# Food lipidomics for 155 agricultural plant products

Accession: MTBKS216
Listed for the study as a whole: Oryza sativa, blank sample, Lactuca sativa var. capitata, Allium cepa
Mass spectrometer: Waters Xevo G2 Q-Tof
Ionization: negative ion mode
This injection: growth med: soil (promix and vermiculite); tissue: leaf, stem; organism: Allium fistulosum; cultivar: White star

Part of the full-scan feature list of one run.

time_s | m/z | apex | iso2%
730 | 120.053 | 2.8e2 | -
730 | 199.806 | 2.1e2 | -
731 | 937.544 | 3.7e2 | -
731 | 136.052 | 3.5e2 | -
731 | 195.817 | 2.9e2 | -
731 | 691.433 | 2.6e2 | -
731 | 697.490 | 3.8e2 | -
731 | 144.883 | 3.7e2 | -
731 | 324.715 | 2.9e2 | -
732 | 221.841 | 2.7e2 | -
732 | 485.278 | 2.3e2 | -
733 | 669.452 | 6.5e2 | -
733 | 322.715 | 6.8e2 | -
733 | 938.529 | 2.1e2 | -
734 | 695.466 | 7.7e2 | -
734 | 693.447 | 4.4e2 | -
734 | 694.461 | 2.9e2 | -
734 | 697.489 | 8.4e2 | -
734 | 123.057 | 3.6e2 | -
734 | 139.006 | 3.6e2 | -
734 | 670.446 | 3.0e2 | -
734 | 146.967 | 2.4e2 | -
735 | 101.932 | 2.7e2 | -
735 | 187.941 | 2.2e2 | -
735 | 670.460 | 6.6e2 | -
735 | 696.475 | 5.7e2 | -
736 | 130.040 | 2.7e2 | -
736 | 106.040 | 2.4e2 | -
736 | 107.026 | 2.1e2 | -
736 | 320.715 | 4.5e2 | -
736 | 124.052 | 3.9e2 | -
736 | 127.051 | 2.0e2 | -
737 | 951.511 | 6.2e2 | -
737 | 119.030 | 3.6e2 | -
737 | 219.842 | 5.7e2 | -
737 | 201.953 | 2.1e2 | -
737 | 137.033 | 1.9e2 | -
737 | 669.459 | 7.3e2 | -
737 | 197.810 | 4.9e2 | -
737 | 691.446 | 3.0e2 | -
738 | 119.942 | 3.4e2 | -
738 | 670.448 | 3.4e2 | -
738 | 139.005 | 2.8e2 | -
738 | 732.437 | 2.1e2 | -
739 | 324.713 | 1.9e2 | -
739 | 322.720 | 4.3e2 | -
739 | 148.048 | 2.6e2 | -
739 | 124.049 | 2.4e2 | -
739 | 231.931 | 2.0e2 | -
739 | 195.812 | 4.9e2 | -
739 | 243.954 | 2.6e2 | -
739 | 188.940 | 2.0e2 | -
740 | 144.881 | 5.1e2 | -
740 | 697.482 | 4.5e2 | -
740 | 696.464 | 3.6e2 | -
740 | 187.944 | 2.1e2 | -
740 | 756.435 | 3.0e2 | -
741 | 136.051 | 3.2e2 | -
741 | 197.806 | 5.1e2 | -
741 | 673.475 | 2.5e2 | -
741 | 150.064 | 1.9e2 | -
741 | 669.450 | 6.8e2 | -
741 | 320.715 | 6.6e2 | -
741 | 693.458 | 4.9e2 | -
741 | 691.436 | 2.6e2 | -
741 | 130.041 | 2.6e2 | -
742 | 324.714 | 2.5e2 | -
742 | 124.049 | 2.0e2 | -
742 | 144.882 | 5.9e2 | -
742 | 219.845 | 3.8e2 | -
742 | 146.879 | 2.6e2 | -
742 | 226.898 | 2.2e2 | -
742 | 699.485 | 2.1e2 | -
742 | 195.807 | 3.7e2 | -
742 | 670.453 | 3.4e2 | -
742 | 692.439 | 2.0e2 | -
742 | 137.033 | 1.9e2 | -
742 | 672.472 | 6.4e2 | -
742 | 320.728 | 5.5e2 | -
743 | 693.443 | 4.3e2 | -
744 | 221.843 | 3.0e2 | -
744 | 137.008 | 3.0e2 | -
744 | 320.716 | 3.3e2 | -
745 | 263.889 | 2.8e2 | -
746 | 197.806 | 5.6e2 | -
746 | 697.476 | 3.5e2 | -
746 | 485.289 | 2.4e2 | -
746 | 137.012 | 2.1e2 | -
746 | 693.454 | 4.8e2 | -
746 | 195.807 | 3.9e2 | -
746 | 123.056 | 2.7e2 | -
746 | 219.844 | 3.0e2 | -
746 | 255.822 | 2.3e2 | -
746 | 322.717 | 4.0e2 | -
747 | 324.716 | 2.7e2 | -
747 | 696.452 | 3.1e2 | -
747 | 231.936 | 2.3e2 | -
747 | 951.527 | 2.3e2 | -
748 | 159.977 | 3.6e2 | -
748 | 672.461 | 3.5e2 | -
748 | 150.068 | 2.5e2 | -
748 | 134.038 | 2.5e2 | -
748 | 937.521 | 1.9e2 | -
748 | 693.460 | 3.3e2 | -
749 | 754.436 | 2.2e2 | -
749 | 197.808 | 5.0e2 | -
750 | 144.883 | 3.8e2 | -
750 | 322.709 | 7.4e2 | -
750 | 693.446 | 3.8e2 | -
750 | 127.050 | 2.5e2 | -
750 | 221.841 | 3.4e2 | -
751 | 756.443 | 3.0e2 | -
751 | 320.716 | 5.3e2 | -
751 | 142.884 | 2.9e2 | -
751 | 952.514 | 3.2e2 | -
751 | 672.469 | 5.6e2 | -
751 | 187.943 | 3.2e2 | -
751 | 123.055 | 2.2e2 | -
752 | 197.810 | 3.7e2 | -
752 | 136.052 | 3.5e2 | -
752 | 282.921 | 3.5e2 | -
752 | 142.880 | 3.0e2 | -
752 | 219.846 | 4.8e2 | -
752 | 697.486 | 3.5e2 | -
753 | 673.471 | 2.3e2 | -
753 | 159.978 | 3.1e2 | -
753 | 123.057 | 2.7e2 | -
753 | 693.446 | 5.4e2 | -
754 | 320.717 | 4.5e2 | -
754 | 195.811 | 3.7e2 | -
754 | 199.801 | 2.4e2 | -
754 | 694.458 | 6.9e2 | -
754 | 182.839 | 4.4e2 | -
754 | 157.935 | 2.7e2 | -
755 | 697.475 | 3.2e2 | -
755 | 696.473 | 3.8e2 | -
755 | 112.996 | 3.2e2 | -
755 | 937.542 | 2.0e2 | -
755 | 144.884 | 2.8e2 | -
755 | 123.057 | 3.7e2 | -
755 | 692.448 | 2.5e2 | -
756 | 324.707 | 2.4e2 | -
756 | 697.486 | 5.6e2 | -
756 | 793.424 | 4.2e2 | -
757 | 691.439 | 7.1e2 | -
757 | 672.474 | 5.6e2 | -
757 | 101.934 | 2.7e2 | -
757 | 756.442 | 2.3e2 | -
757 | 146.963 | 2.2e2 | -
757 | 318.722 | 2.0e2 | -
757 | 320.720 | 4.4e2 | -
758 | 187.940 | 3.0e2 | -
758 | 195.808 | 2.0e2 | -
759 | 158.977 | 8.4e2 | -
759 | 221.845 | 2.9e2 | -
759 | 106.039 | 3.2e2 | -
759 | 699.495 | 2.8e2 | -
760 | 320.713 | 4.2e2 | -
760 | 146.966 | 4.5e2 | -
760 | 216.909 | 2.7e2 | -
760 | 174.958 | 3.3e2 | -
760 | 142.881 | 2.2e2 | -
761 | 158.972 | 5.7e2 | -
761 | 130.042 | 3.4e2 | -
763 | 157.931 | 2.1e2 | -
763 | 318.724 | 2.2e2 | -
763 | 697.478 | 6.3e2 | -
763 | 696.470 | 5.2e2 | -
763 | 670.454 | 4.8e2 | -
764 | 694.443 | 3.2e2 | -
764 | 793.438 | 2.1e2 | -
764 | 324.717 | 2.0e2 | -
764 | 142.883 | 2.6e2 | -
765 | 123.057 | 3.0e2 | -
765 | 692.447 | 2.1e2 | -
765 | 691.429 | 5.3e2 | -
765 | 162.839 | 2.4e2 | -
765 | 432.627 | 2.2e2 | -
766 | 320.724 | 3.5e2 | -
767 | 696.476 | 5.8e2 | -
767 | 106.043 | 3.3e2 | -
768 | 693.454 | 6.3e2 | -
768 | 673.481 | 3.4e2 | -
768 | 322.713 | 5.5e2 | -
768 | 261.896 | 2.6e2 | -
768 | 187.862 | 5.1e2 | -
768 | 187.945 | 4.7e2 | -
768 | 160.841 | 4.4e2 | -
769 | 146.939 | 5.0e2 | -
769 | 124.054 | 3.0e2 | -
769 | 102.947 | 2.1e2 | -
769 | 672.463 | 6.6e2 | -
769 | 174.956 | 4.8e2 | -
769 | 144.884 | 3.7e2 | -
769 | 162.842 | 2.3e2 | -
769 | 697.479 | 4.3e2 | -
769 | 219.846 | 5.7e2 | -
770 | 320.713 | 4.6e2 | -
770 | 142.885 | 3.7e2 | -
770 | 324.714 | 3.1e2 | -
770 | 182.837 | 2.7e2 | -
771 | 158.975 | 3.8e2 | -
771 | 160.845 | 3.2e2 | -
771 | 190.928 | 4.8e2 | -
771 | 696.472 | 6.0e2 | -
771 | 221.843 | 3.6e2 | -
771 | 187.946 | 1.9e2 | -
771 | 670.460 | 3.7e2 | -
771 | 142.882 | 2.5e2 | -
772 | 162.840 | 4.2e2 | -
772 | 399.926 | 3.0e2 | -
773 | 694.447 | 3.5e2 | -
773 | 144.883 | 2.5e2 | -
773 | 324.713 | 2.6e2 | -
774 | 691.442 | 5.2e2 | -
774 | 703.390 | 2.0e2 | -
774 | 146.964 | 3.8e2 | -
774 | 187.865 | 3.1e2 | -
774 | 673.474 | 5.2e2 | -
774 | 698.484 | 2.1e2 | -
775 | 322.716 | 5.7e2 | -
775 | 320.714 | 4.0e2 | -
775 | 100.933 | 6.9e2 | -
775 | 174.958 | 6.4e2 | -
775 | 219.848 | 2.6e2 | -
776 | 696.465 | 5.0e2 | -
776 | 321.902 | 4.0e2 | -
776 | 100.936 | 2.5e2 | -
776 | 188.974 | 1.9e2 | -
776 | 696.475 | 2.5e2 | -
776 | 693.445 | 4.0e2 | -
776 | 123.055 | 2.3e2 | -
777 | 189.008 | 7.9e2 | -
777 | 144.883 | 4.6e2 | -
777 | 324.711 | 1.9e2 | -
778 | 320.716 | 5.9e2 | -
778 | 697.482 | 4.1e2 | -
778 | 146.966 | 3.1e2 | -
778 | 142.883 | 3.0e2 | -
778 | 134.868 | 2.6e2 | -
778 | 130.969 | 5.8e2 | -
779 | 182.837 | 2.8e2 | -
779 | 106.040 | 2.6e2 | -
779 | 130.042 | 2.0e2 | -
779 | 180.921 | 3.1e2 | -
780 | 170.874 | 2.8e2 | -
780 | 434.867 | 2.0e2 | -
780 | 146.941 | 2.7e2 | -
780 | 189.862 | 2.7e2 | -
780 | 672.481 | 2.3e2 | -
780 | 170.870 | 2.5e2 | -
780 | 210.952 | 2.3e2 | -
780 | 137.009 | 2.6e2 | -
780 | 261.894 | 2.4e2 | -
781 | 182.922 | 2.2e2 | -
781 | 322.714 | 6.4e2 | -
781 | 696.472 | 3.1e2 | -
781 | 697.468 | 2.4e2 | -
782 | 109.042 | 6.6e2 | -
782 | 221.842 | 2.6e2 | -
782 | 210.947 | 4.0e2 | -
782 | 144.881 | 2.3e2 | -
782 | 123.056 | 4.4e2 | -
782 | 146.964 | 4.0e2 | -
782 | 672.470 | 2.7e2 | -
783 | 134.861 | 4.0e2 | -
783 | 146.937 | 2.9e2 | -
783 | 221.845 | 4.3e2 | -
783 | 180.927 | 3.3e2 | -
783 | 322.718 | 5.4e2 | -
783 | 324.714 | 3.3e2 | -
784 | 671.458 | 5.5e2 | -
784 | 670.443 | 2.9e2 | -
785 | 669.468 | 4.7e2 | -
785 | 134.868 | 3.3e2 | -
785 | 691.427 | 2.8e2 | -
785 | 695.472 | 5.8e2 | -
785 | 671.466 | 5.1e2 | -
786 | 167.878 | 3.5e2 | -
786 | 130.969 | 3.2e2 | -
786 | 210.950 | 3.0e2 | -
786 | 693.445 | 1.9e2 | -
787 | 669.450 | 5.3e2 | -
787 | 162.840 | 5.2e2 | -
787 | 106.042 | 2.0e2 | -
787 | 136.864 | 2.0e2 | -
788 | 137.009 | 3.7e2 | -
788 | 221.843 | 3.9e2 | -
789 | 322.716 | 3.5e2 | -
789 | 136.054 | 2.2e2 | -
789 | 670.446 | 2.2e2 | -
789 | 276.737 | 5.0e2 | -
790 | 182.919 | 5.6e2 | -
790 | 106.038 | 1.9e2 | -
790 | 671.459 | 5.7e2 | -
790 | 166.910 | 2.9e2 | -
790 | 162.842 | 3.2e2 | -
791 | 102.948 | 3.0e2 | -
791 | 187.860 | 2.2e2 | -
791 | 693.444 | 2.3e2 | -
791 | 221.843 | 2.9e2 | -
791 | 278.737 | 2.4e2 | -
791 | 189.861 | 2.3e2 | -
792 | 182.923 | 5.9e2 | -
792 | 322.715 | 5.9e2 | -
792 | 210.900 | 2.2e2 | -
792 | 102.953 | 3.2e2 | -
792 | 276.741 | 3.0e2 | -
793 | 174.954 | 5.9e2 | -
793 | 219.851 | 4.8e2 | -
793 | 160.844 | 3.3e2 | -
793 | 137.009 | 2.2e2 | -
793 | 146.941 | 2.0e2 | -
793 | 672.472 | 2.4e2 | -
794 | 320.714 | 5.9e2 | -
794 | 150.067 | 2.6e2 | -
795 | 695.466 | 3.4e2 | -
795 | 203.942 | 2.9e2 | -
795 | 188.971 | 1.9e2 | -
795 | 280.740 | 1.9e2 | -
796 | 162.839 | 2.7e2 | -
796 | 124.052 | 4.5e2 | -
796 | 695.452 | 3.0e2 | -
797 | 174.955 | 5.4e2 | -
797 | 320.719 | 4.3e2 | -
797 | 106.040 | 3.4e2 | -
797 | 112.997 | 2.2e2 | -
797 | 256.954 | 2.2e2 | -
797 | 671.468 | 1.9e2 | -
798 | 210.948 | 4.0e2 | -
798 | 232.770 | 2.3e2 | -
798 | 146.960 | 3.0e2 | -
798 | 299.004 | 3.6e2 | -
798 | 178.980 | 2.0e2 | -
799 | 318.718 | 2.6e2 | -
799 | 166.908 | 3.0e2 | -
799 | 159.892 | 2.4e2 | -
799 | 276.738 | 3.5e2 | -
799 | 144.885 | 3.0e2 | -
799 | 230.764 | 2.8e2 | -
799 | 162.842 | 2.8e2 | -
799 | 189.860 | 2.7e2 | -
799 | 205.939 | 1.9e2 | -
800 | 136.862 | 4.3e2 | -
800 | 210.952 | 2.8e2 | -
800 | 169.877 | 2.4e2 | -
800 | 142.882 | 2.0e2 | -
800 | 221.843 | 2.6e2 | -
800 | 298.999 | 2.1e2 | -
800 | 123.059 | 2.0e2 | -
801 | 137.008 | 5.1e2 | -
801 | 130.045 | 2.1e2 | -
801 | 184.920 | 3.1e2 | -
801 | 322.713 | 2.9e2 | -
801 | 219.845 | 2.8e2 | -
801 | 160.842 | 2.3e2 | -
802 | 212.897 | 3.8e2 | -
802 | 137.011 | 3.3e2 | -
802 | 671.467 | 2.4e2 | -
802 | 174.955 | 4.0e2 | -
802 | 136.862 | 4.0e2 | -
803 | 180.837 | 6.6e2 | -
803 | 210.897 | 3.2e2 | -
803 | 166.908 | 2.8e2 | -
803 | 166.904 | 3.2e2 | -
803 | 206.978 | 2.0e2 | -
804 | 228.980 | 6.1e2 | -
804 | 341.045 | 3.2e2 | -
804 | 199.807 | 2.7e2 | -
804 | 180.842 | 7.2e2 | -
804 | 205.936 | 4.9e2 | -
804 | 203.945 | 2.7e2 | -
804 | 203.940 | 2.2e2 | -
804 | 144.879 | 2.2e2 | -
804 | 174.960 | 2.1e2 | -
804 | 136.865 | 5.6e2 | -
804 | 234.763 | 4.2e2 | -
804 | 221.843 | 2.1e2 | -
805 | 210.893 | 2.2e2 | -
806 | 276.744 | 3.9e2 | -
806 | 274.743 | 2.7e2 | -
806 | 184.922 | 2.6e2 | -
806 | 278.821 | 2.4e2 | -
806 | 253.000 | 1.9e2 | -
806 | 136.049 | 3.0e2 | -
807 | 137.011 | 3.0e2 | -
807 | 274.739 | 2.4e2 | -
807 | 176.847 | 7.4e2 | -
807 | 203.942 | 3.3e2 | -
807 | 322.712 | 2.8e2 | -
807 | 695.473 | 2.1e2 | -
808 | 134.036 | 2.0e2 | -
808 | 189.858 | 7.8e2 | -
808 | 278.738 | 4.0e2 | -
808 | 160.846 | 2.2e2 | -
808 | 206.977 | 3.8e2 | -
808 | 320.720 | 2.0e2 | -
809 | 136.863 | 4.8e2 | -
809 | 203.934 | 4.3e2 | -
809 | 280.744 | 3.3e2 | -
